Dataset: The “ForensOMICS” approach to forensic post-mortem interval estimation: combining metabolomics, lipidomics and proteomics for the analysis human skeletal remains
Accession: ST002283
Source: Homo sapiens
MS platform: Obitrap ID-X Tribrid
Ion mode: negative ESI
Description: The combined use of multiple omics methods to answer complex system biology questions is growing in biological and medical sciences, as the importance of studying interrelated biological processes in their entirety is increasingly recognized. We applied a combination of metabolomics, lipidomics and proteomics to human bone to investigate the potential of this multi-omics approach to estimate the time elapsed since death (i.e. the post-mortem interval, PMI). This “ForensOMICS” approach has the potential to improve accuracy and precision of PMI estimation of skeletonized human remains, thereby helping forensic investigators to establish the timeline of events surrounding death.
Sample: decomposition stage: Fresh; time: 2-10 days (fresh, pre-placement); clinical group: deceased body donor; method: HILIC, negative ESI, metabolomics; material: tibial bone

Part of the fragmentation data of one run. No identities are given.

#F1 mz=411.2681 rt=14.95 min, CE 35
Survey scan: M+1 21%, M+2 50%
75.094	281
78.918	999
79.014	274
126.149	305
143.096	292
233.817	319
322.910	308
337.365	356

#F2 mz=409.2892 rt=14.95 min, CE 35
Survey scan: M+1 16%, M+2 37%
71.992	999
107.862	962
112.964	847
154.045	849
251.724	925
268.962	969
382.442	971

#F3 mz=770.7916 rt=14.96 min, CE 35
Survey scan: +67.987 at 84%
104.082	361
106.126	490
180.854	549
219.918	724
255.723	636
294.883	999
310.104	720
351.162	717
388.779	648
413.440	678
498.350	762
534.608	820
580.138	783
738.168	839

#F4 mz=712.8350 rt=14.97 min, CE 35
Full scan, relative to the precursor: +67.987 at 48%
90.087	311
126.101	307
174.956	999
210.170	340
234.146	347
248.786	341
304.915	949
322.791	290
372.902	320
581.360	329
624.438	389
653.076	306
685.049	345
698.181	331

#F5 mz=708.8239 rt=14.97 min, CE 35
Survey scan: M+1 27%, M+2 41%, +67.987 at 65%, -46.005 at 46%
84.911	389
106.119	445
164.927	517
169.917	385
174.956	999
343.804	404
368.890	684
374.261	485
434.404	512

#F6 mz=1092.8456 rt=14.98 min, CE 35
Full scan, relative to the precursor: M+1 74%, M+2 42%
121.944	527
149.009	770
159.858	733
202.179	863
372.238	849
528.643	932
569.217	999
640.473	903
746.565	906
948.585	837

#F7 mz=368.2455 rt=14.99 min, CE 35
68.051	245
77.918	268
154.917	344
224.075	263
324.091	999
347.275	268

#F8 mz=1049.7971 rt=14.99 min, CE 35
103.863	469
202.102	748
202.851	754
307.699	999

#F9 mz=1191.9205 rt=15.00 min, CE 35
145.069	95
156.943	113
175.097	101
241.730	122
314.005	147
505.827	122
570.050	119
759.526	119
997.794	141
1013.820	952
1055.864	999
1146.386	112
